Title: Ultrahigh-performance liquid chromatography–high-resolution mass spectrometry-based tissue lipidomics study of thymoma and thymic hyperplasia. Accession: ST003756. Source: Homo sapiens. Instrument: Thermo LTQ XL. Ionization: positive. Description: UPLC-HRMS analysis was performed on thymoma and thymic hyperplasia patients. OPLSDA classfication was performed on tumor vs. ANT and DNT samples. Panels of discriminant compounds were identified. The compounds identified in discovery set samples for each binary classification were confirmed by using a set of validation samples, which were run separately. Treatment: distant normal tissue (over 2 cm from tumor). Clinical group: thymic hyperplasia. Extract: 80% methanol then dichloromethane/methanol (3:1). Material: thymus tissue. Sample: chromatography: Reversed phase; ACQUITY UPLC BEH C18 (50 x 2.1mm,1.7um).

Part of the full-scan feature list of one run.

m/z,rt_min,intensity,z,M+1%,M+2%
198.239,8.96,4.9e4,-,-,-
769.522,8.96,1.9e4,-,-,-
965.991,8.96,1.6e4,-,-,-
786.325,8.96,1.6e4,-,-,-
658.541,8.96,1.3e4,-,-,-
759.610,8.96,1.3e4,-,-,-
787.349,8.96,1.2e4,1,57,-
788.757,8.96,1.2e4,-,-,-
787.889,8.96,1.1e4,-,-,-
787.166,8.96,9.8e3,-,-,-
1142.307,8.96,9.0e3,-,-,-
907.610,8.96,8.1e3,-,-,-
236.113,8.96,7.5e3,-,-,-
786.713,8.97,4.5e4,1,42,-
786.490,8.97,4.5e4,-,-,-
786.470,8.97,3.7e4,1,50,-
812.634,8.97,2.8e4,-,-,-
810.567,8.97,2.4e4,-,-,-
728.603,8.97,2.2e4,-,-,-
192.141,8.97,1.2e4,-,-,-
786.064,8.97,9.8e3,-,-,-
198.157,8.97,9.1e3,-,-,-
628.512,8.97,8.9e3,-,-,-
792.946,8.97,7.5e3,-,-,-
883.609,8.99,1.7e4,-,-,-
786.922,8.99,1.7e4,-,-,-
762.613,8.99,1.4e4,-,-,-
787.817,8.99,1.3e4,-,-,-
627.512,8.99,1.1e4,-,-,-
200.112,8.99,1.1e4,-,-,-
786.170,8.99,9.6e3,-,-,-
189.097,8.99,7.6e3,-,-,-
787.705,9.00,3.2e4,-,-,-
787.547,9.00,2.9e4,-,-,-
794.585,9.00,1.9e4,-,-,-
786.308,9.00,1.4e4,-,-,-
577.486,9.00,1.4e4,-,-,-
786.238,9.00,1.1e4,-,-,-
627.496,9.00,1.0e4,-,-,-
796.549,9.00,7.5e3,2,120,-
787.661,9.02,4.4e4,-,-,-
770.582,9.02,1.4e4,-,-,-
811.655,9.02,1.0e4,-,-,-
852.507,9.02,7.7e3,-,-,-
789.193,9.02,7.5e3,-,-,-
786.497,9.03,3.7e4,-,-,-
786.433,9.03,2.2e4,3,118,-
785.601,9.04,1.8e4,-,-,-
786.842,9.04,1.7e4,-,-,-
790.545,9.04,1.3e4,-,-,-
786.940,9.04,1.2e4,-,-,-
882.606,9.06,3.4e4,-,-,-
787.752,9.06,1.4e4,-,-,-
744.573,9.06,1.4e4,-,-,-
797.591,9.06,1.4e4,-,-,-
786.909,9.06,1.2e4,-,-,-
768.485,9.06,1.1e4,-,-,-
760.654,9.06,9.7e3,-,-,-
788.681,9.06,8.7e3,-,-,-
218.139,9.06,8.3e3,-,-,-
1170.956,9.06,7.8e3,-,-,-
787.571,9.07,7.9e4,-,-,-
786.659,9.07,7.3e4,-,-,-
786.420,9.07,2.0e4,2,47,-
810.568,9.07,1.4e4,-,-,-
786.972,9.07,7.5e3,-,-,-
797.623,9.09,3.5e4,1,30,-
761.569,9.09,1.2e4,-,-,-
786.807,9.09,1.2e4,-,-,-
142.026,9.09,1.0e4,-,-,-
786.554,9.11,8.0e4,-,-,-
758.607,9.12,2.8e4,1,39,-
768.606,9.12,1.4e4,-,-,-
932.622,9.12,1.4e4,-,-,-
198.237,9.14,3.1e4,-,-,-
769.594,9.14,2.7e4,-,-,-
540.534,9.14,2.0e4,-,-,-
825.619,9.14,1.0e4,-,-,-
906.594,9.14,8.3e3,-,-,-
788.693,9.15,7.8e3,-,-,-
761.612,9.17,1.4e4,-,-,-
700.545,9.17,8.7e3,-,-,-
933.624,9.17,7.7e3,-,-,-
787.457,9.18,8.5e3,-,-,-
618.234,9.18,7.9e3,-,-,-
786.556,9.20,6.9e4,-,-,-
768.525,9.20,3.0e4,-,-,-
769.502,9.20,1.0e4,-,-,-
431.411,9.20,8.4e3,-,-,-
768.500,9.21,1.2e4,-,-,-
770.582,9.21,9.4e3,-,-,-
884.524,9.21,8.1e3,-,-,-
200.109,9.23,2.2e4,-,-,-
718.512,9.23,8.5e3,-,-,-
267.983,9.23,8.2e3,-,-,-
797.640,9.23,7.5e3,-,-,-
790.578,9.24,2.0e4,-,-,-
384.336,9.26,1.6e4,1,39,-
627.533,9.26,7.4e3,-,-,-
778.564,9.27,3.5e4,-,-,-
